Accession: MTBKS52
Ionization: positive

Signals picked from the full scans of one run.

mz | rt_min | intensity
555.569 | 16.81 | 2.1e1
702.547 | 16.81 | 1.6e1
624.645 | 16.82 | 5.0e1
550.530 | 16.82 | 4.6e1
385.296 | 16.82 | 3.6e1
149.025 | 16.82 | 2.9e1
603.570 | 16.82 | 2.8e1
533.366 | 16.82 | 1.8e1
636.653 | 16.83 | 5.3e1
648.634 | 16.83 | 4.7e1
619.606 | 16.83 | 3.8e1
658.629 | 16.83 | 2.9e1
429.325 | 16.83 | 2.5e1
690.693 | 16.83 | 2.3e1
539.169 | 16.84 | 5.7e1
566.566 | 16.84 | 5.7e1
540.171 | 16.84 | 3.9e1
534.508 | 16.84 | 3.2e1
635.627 | 16.84 | 2.9e1
525.523 | 16.84 | 2.5e1
539.547 | 16.84 | 2.4e1
692.706 | 16.84 | 2.4e1
712.673 | 16.84 | 2.0e1
551.186 | 16.84 | 5.0e1
557.097 | 16.84 | 4.4e1
406.334 | 16.84 | 3.8e1
676.672 | 16.84 | 3.4e1
607.605 | 16.84 | 3.4e1
656.609 | 16.84 | 3.0e1
535.495 | 16.84 | 2.4e1
518.461 | 16.84 | 2.1e1
645.621 | 16.84 | 2.0e1
505.456 | 16.84 | 1.8e1
487.373 | 16.85 | 3.4e1
642.595 | 16.85 | 3.3e1
680.696 | 16.85 | 2.6e1
559.504 | 16.85 | 2.4e1
671.620 | 16.85 | 1.9e1
509.488 | 16.85 | 1.7e1
694.500 | 16.85 | 1.7e1
520.139 | 16.85 | 1.6e1
424.369 | 16.85 | 1.3e1
566.575 | 16.86 | 6.1e1
591.568 | 16.86 | 3.5e1
630.605 | 16.86 | 3.4e1
662.666 | 16.86 | 3.4e1
522.514 | 16.86 | 3.1e1
628.556 | 16.86 | 3.0e1
511.488 | 16.86 | 2.2e1
631.586 | 16.86 | 2.1e1
506.473 | 16.86 | 1.9e1
608.610 | 16.87 | 6.0e1
338.348 | 16.87 | 4.9e1
650.669 | 16.87 | 4.3e1
616.583 | 16.87 | 4.2e1
637.638 | 16.87 | 2.9e1
556.596 | 16.87 | 1.7e1
491.419 | 16.87 | 1.4e1
624.633 | 16.88 | 3.3e1
660.655 | 16.88 | 3.2e1
638.663 | 16.88 | 3.1e1
537.520 | 16.88 | 3.0e1
706.704 | 16.88 | 2.3e1
273.169 | 16.88 | 2.3e1
750.534 | 16.88 | 1.6e1
618.604 | 16.89 | 5.0e1
586.528 | 16.89 | 2.7e1
542.569 | 16.89 | 1.6e1
646.637 | 16.90 | 4.5e1
601.559 | 16.90 | 3.6e1
553.555 | 16.90 | 2.8e1
643.591 | 16.90 | 2.1e1
610.632 | 16.90 | 4.9e1
568.586 | 16.90 | 4.8e1
630.594 | 16.90 | 3.7e1
581.589 | 16.90 | 3.1e1
341.272 | 16.90 | 2.5e1
129.994 | 16.90 | 1.8e1
608.619 | 16.91 | 6.1e1
650.653 | 16.91 | 5.2e1
596.608 | 16.91 | 4.7e1
593.577 | 16.91 | 4.2e1
676.666 | 16.91 | 3.3e1
560.520 | 16.91 | 3.1e1
642.604 | 16.91 | 2.9e1
496.480 | 16.91 | 2.7e1
508.480 | 16.91 | 2.6e1
633.611 | 16.91 | 2.6e1
556.575 | 16.91 | 1.6e1
522.508 | 16.92 | 3.4e1
696.663 | 16.92 | 2.7e1
496.488 | 16.92 | 2.6e1
546.511 | 16.92 | 2.6e1
149.028 | 16.92 | 2.5e1
102.093 | 16.92 | 2.3e1
504.443 | 16.92 | 1.4e1
607.595 | 16.93 | 3.9e1
595.608 | 16.93 | 3.9e1
313.241 | 16.93 | 2.9e1
605.590 | 16.93 | 2.9e1
631.609 | 16.93 | 2.8e1
491.434 | 16.93 | 1.5e1
687.630 | 16.93 | 1.5e1
660.645 | 16.94 | 4.4e1
624.644 | 16.94 | 4.1e1
414.278 | 16.94 | 3.1e1
551.533 | 16.94 | 2.8e1
498.506 | 16.94 | 2.4e1
628.592 | 16.94 | 2.3e1
670.628 | 16.94 | 2.3e1
521.483 | 16.94 | 2.2e1
484.389 | 16.94 | 1.5e1
620.617 | 16.95 | 5.4e1
652.673 | 16.95 | 4.2e1
647.638 | 16.95 | 2.7e1
573.502 | 16.95 | 2.2e1
112.087 | 16.95 | 1.7e1
641.597 | 16.95 | 1.7e1
505.454 | 16.95 | 1.7e1
528.553 | 16.95 | 1.4e1
712.688 | 16.95 | 1.4e1
520.490 | 16.95 | 3.1e1
612.564 | 16.95 | 2.6e1
102.130 | 16.95 | 2.6e1
599.535 | 16.96 | 2.8e1
445.319 | 16.96 | 2.4e1
492.463 | 16.96 | 1.4e1
554.567 | 16.97 | 4.2e1
579.567 | 16.97 | 4.0e1
601.537 | 16.97 | 2.9e1
973.552 | 16.97 | 2.3e1
525.514 | 16.97 | 2.1e1
355.289 | 16.97 | 1.4e1
952.612 | 16.98 | 5.0e1
600.552 | 16.98 | 3.4e1
587.534 | 16.98 | 2.4e1
371.298 | 16.98 | 1.7e1
484.503 | 16.98 | 1.5e1
648.639 | 16.99 | 4.4e1
103.960 | 16.99 | 2.4e1
598.633 | 16.99 | 1.5e1
686.444 | 17.00 | 1.9e1
384.354 | 17.00 | 1.5e1
1128.493 | 17.00 | 1.4e1
697.655 | 17.01 | 5.2e1
303.312 | 17.01 | 4.2e1
678.702 | 17.01 | 4.0e1
284.186 | 17.01 | 3.7e1
211.175 | 17.01 | 3.1e1
374.311 | 17.01 | 3.1e1
571.495 | 17.01 | 2.9e1
659.623 | 17.01 | 2.1e1
643.583 | 17.01 | 2.0e1
422.329 | 17.01 | 1.4e1
360.333 | 17.01 | 5.3e1
392.316 | 17.01 | 2.8e1
249.175 | 17.01 | 2.0e1
909.486 | 17.01 | 1.9e1
384.359 | 17.01 | 1.4e1
649.655 | 17.02 | 3.9e1
193.164 | 17.02 | 3.3e1
721.571 | 17.02 | 3.3e1
534.502 | 17.02 | 3.2e1
547.505 | 17.02 | 2.5e1
625.536 | 17.02 | 2.4e1
927.528 | 17.02 | 2.3e1
869.439 | 17.02 | 1.8e1
716.712 | 17.02 | 1.7e1
485.376 | 17.02 | 1.5e1
968.634 | 17.03 | 5.7e1
888.527 | 17.03 | 5.1e1
688.675 | 17.03 | 3.3e1
698.668 | 17.03 | 3.2e1
1127.494 | 17.03 | 2.4e1
995.547 | 17.03 | 2.0e1
533.493 | 17.03 | 1.8e1
538.530 | 17.04 | 4.9e1
674.669 | 17.04 | 4.5e1
635.638 | 17.04 | 3.5e1
567.574 | 17.04 | 3.5e1
603.559 | 17.04 | 3.2e1
570.596 | 17.04 | 3.2e1
567.434 | 17.04 | 2.2e1
718.742 | 17.04 | 1.9e1
331.213 | 17.04 | 1.9e1
713.665 | 17.04 | 1.4e1
660.637 | 17.05 | 4.2e1
1027.570 | 17.05 | 4.1e1
537.518 | 17.05 | 3.8e1
563.534 | 17.05 | 3.5e1
391.291 | 17.05 | 3.3e1
508.491 | 17.05 | 2.6e1
910.505 | 17.05 | 2.6e1
542.569 | 17.05 | 2.1e1
605.581 | 17.06 | 5.6e1
674.656 | 17.06 | 4.6e1
536.529 | 17.06 | 4.4e1
915.461 | 17.06 | 3.7e1
601.555 | 17.06 | 3.2e1
969.624 | 17.06 | 2.9e1
429.314 | 17.06 | 2.5e1
626.653 | 17.06 | 2.5e1
492.458 | 17.06 | 2.1e1
541.547 | 17.06 | 2.1e1
617.569 | 17.06 | 4.3e1
609.614 | 17.06 | 3.6e1
642.587 | 17.06 | 3.6e1
585.508 | 17.06 | 3.5e1
584.618 | 17.06 | 2.9e1
679.690 | 17.06 | 2.5e1
639.567 | 17.06 | 2.4e1
670.642 | 17.06 | 2.2e1
497.489 | 17.06 | 1.7e1
444.345 | 17.06 | 1.5e1
609.492 | 17.06 | 1.3e1
564.553 | 17.07 | 6.5e1
636.646 | 17.07 | 6.4e1
664.680 | 17.07 | 5.0e1
628.564 | 17.07 | 4.5e1
635.626 | 17.07 | 4.3e1
445.325 | 17.07 | 3.8e1
631.596 | 17.07 | 3.6e1
558.506 | 17.07 | 3.0e1
546.505 | 17.07 | 2.9e1
487.360 | 17.07 | 2.6e1
506.471 | 17.07 | 2.4e1
584.514 | 17.07 | 2.2e1
708.739 | 17.07 | 1.9e1
998.641 | 17.07 | 1.5e1
634.633 | 17.08 | 5.9e1
576.550 | 17.08 | 5.5e1
644.615 | 17.08 | 4.8e1
357.269 | 17.08 | 4.5e1
684.646 | 17.08 | 4.0e1
551.540 | 17.08 | 3.9e1
591.574 | 17.08 | 3.8e1
652.682 | 17.08 | 3.8e1
577.551 | 17.08 | 3.7e1
583.599 | 17.08 | 3.5e1
615.546 | 17.08 | 3.3e1
625.552 | 17.08 | 1.7e1
624.637 | 17.09 | 5.1e1
512.520 | 17.09 | 2.9e1
680.710 | 17.09 | 2.6e1
694.726 | 17.09 | 2.1e1
827.408 | 17.09 | 2.1e1
528.425 | 17.09 | 1.9e1
677.488 | 17.09 | 1.9e1
543.449 | 17.09 | 1.8e1
509.482 | 17.09 | 1.8e1
710.681 | 17.09 | 1.8e1
526.425 | 17.09 | 1.7e1
660.652 | 17.10 | 5.5e1
524.520 | 17.10 | 4.8e1
579.570 | 17.10 | 4.7e1
574.530 | 17.10 | 3.9e1
553.557 | 17.10 | 3.9e1
658.628 | 17.10 | 3.7e1
637.653 | 17.10 | 3.6e1
645.621 | 17.10 | 3.4e1
716.700 | 17.10 | 2.1e1
527.540 | 17.10 | 1.9e1
646.624 | 17.11 | 5.2e1
633.619 | 17.11 | 3.2e1
705.527 | 17.11 | 2.9e1
730.712 | 17.11 | 2.0e1
511.504 | 17.11 | 1.8e1
688.668 | 17.12 | 3.9e1
663.666 | 17.12 | 2.7e1
498.514 | 17.12 | 2.3e1
327.250 | 17.12 | 1.4e1
554.564 | 17.12 | 6.0e1
623.630 | 17.12 | 5.5e1
593.585 | 17.12 | 5.0e1
619.600 | 17.12 | 4.6e1
563.526 | 17.12 | 4.5e1
371.289 | 17.12 | 3.0e1
573.510 | 17.12 | 2.8e1
569.585 | 17.12 | 2.3e1
401.291 | 17.13 | 4.4e1
443.340 | 17.13 | 3.7e1
522.504 | 17.13 | 3.6e1
704.721 | 17.13 | 3.1e1
496.476 | 17.13 | 3.0e1
535.508 | 17.13 | 2.9e1
523.504 | 17.13 | 2.5e1
371.283 | 17.13 | 2.1e1
170.099 | 17.13 | 1.3e1
536.519 | 17.14 | 5.3e1
581.579 | 17.14 | 4.7e1
567.562 | 17.14 | 3.6e1
801.549 | 17.14 | 1.9e1
538.538 | 17.15 | 6.4e1
662.653 | 17.15 | 5.5e1
690.695 | 17.15 | 4.3e1
698.652 | 17.15 | 2.7e1
555.567 | 17.15 | 2.6e1
612.637 | 17.15 | 2.5e1
774.567 | 17.15 | 1.8e1
452.405 | 17.15 | 1.7e1
916.493 | 17.15 | 1.4e1
551.540 | 17.16 | 4.2e1
102.130 | 17.16 | 3.2e1
706.529 | 17.16 | 2.2e1
736.554 | 17.17 | 4.8e1
642.591 | 17.17 | 3.8e1
844.644 | 17.17 | 3.5e1
617.576 | 17.17 | 3.5e1
702.698 | 17.17 | 3.3e1
640.595 | 17.17 | 2.9e1
572.521 | 17.17 | 2.8e1
677.683 | 17.17 | 2.7e1
544.478 | 17.17 | 2.1e1
438.390 | 17.17 | 1.6e1
700.654 | 17.17 | 3.9e1
429.314 | 17.17 | 2.6e1
731.525 | 17.17 | 2.6e1
679.698 | 17.17 | 2.5e1
506.479 | 17.17 | 2.2e1
533.357 | 17.17 | 1.7e1
493.454 | 17.17 | 1.6e1
419.324 | 17.18 | 4.5e1
644.615 | 17.18 | 4.2e1
611.636 | 17.18 | 3.2e1
557.473 | 17.18 | 2.5e1
685.212 | 17.18 | 1.7e1
510.507 | 17.19 | 4.4e1
583.592 | 17.19 | 3.1e1
575.411 | 17.19 | 2.9e1
559.505 | 17.19 | 2.7e1
702.420 | 17.19 | 2.6e1
845.644 | 17.19 | 2.0e1
111.022 | 17.19 | 1.4e1
102.092 | 17.20 | 2.5e1
406.336 | 17.20 | 2.4e1
530.467 | 17.20 | 2.3e1
533.466 | 17.20 | 1.9e1
774.579 | 17.20 | 1.8e1
685.636 | 17.20 | 1.7e1
662.664 | 17.21 | 5.6e1
565.557 | 17.21 | 5.3e1
603.566 | 17.21 | 4.8e1
591.566 | 17.21 | 4.2e1
549.515 | 17.21 | 4.1e1
649.645 | 17.21 | 3.7e1
597.630 | 17.21 | 3.0e1
421.340 | 17.21 | 2.9e1
663.655 | 17.21 | 2.9e1
313.238 | 17.21 | 2.8e1
716.716 | 17.21 | 2.7e1
112.091 | 17.21 | 2.5e1
415.301 | 17.21 | 2.4e1
385.300 | 17.22 | 3.3e1
537.514 | 17.22 | 3.0e1
539.537 | 17.22 | 3.0e1
525.531 | 17.22 | 2.2e1
408.363 | 17.22 | 1.4e1
514.547 | 17.22 | 1.4e1
582.599 | 17.23 | 6.0e1
616.582 | 17.23 | 5.2e1
684.211 | 17.23 | 4.8e1
551.532 | 17.23 | 3.8e1
954.638 | 17.23 | 3.8e1
569.586 | 17.23 | 3.1e1
556.587 | 17.23 | 2.8e1
659.622 | 17.23 | 2.5e1
366.329 | 17.23 | 2.1e1
136.026 | 17.23 | 1.4e1
576.558 | 17.23 | 5.7e1
536.526 | 17.23 | 5.2e1
621.623 | 17.23 | 4.9e1
526.541 | 17.23 | 4.3e1
217.111 | 17.23 | 3.6e1
571.481 | 17.23 | 3.0e1
670.641 | 17.23 | 3.0e1
508.491 | 17.23 | 2.7e1
479.440 | 17.23 | 1.6e1
477.421 | 17.23 | 1.4e1
650.658 | 17.24 | 6.4e1
607.598 | 17.24 | 5.4e1
589.544 | 17.24 | 4.6e1
579.562 | 17.24 | 4.4e1
487.369 | 17.24 | 4.2e1
586.527 | 17.24 | 4.1e1
689.673 | 17.24 | 3.1e1
410.357 | 17.24 | 1.9e1
598.641 | 17.24 | 1.9e1
561.400 | 17.24 | 1.6e1
548.521 | 17.25 | 5.1e1
510.498 | 17.25 | 4.7e1
628.580 | 17.25 | 3.6e1
385.294 | 17.25 | 3.3e1
535.498 | 17.25 | 3.3e1
429.327 | 17.25 | 3.2e1
561.514 | 17.25 | 3.2e1
754.696 | 17.25 | 3.1e1
528.557 | 17.25 | 2.0e1
468.461 | 17.25 | 1.9e1
531.376 | 17.26 | 2.9e1
482.404 | 17.26 | 2.2e1
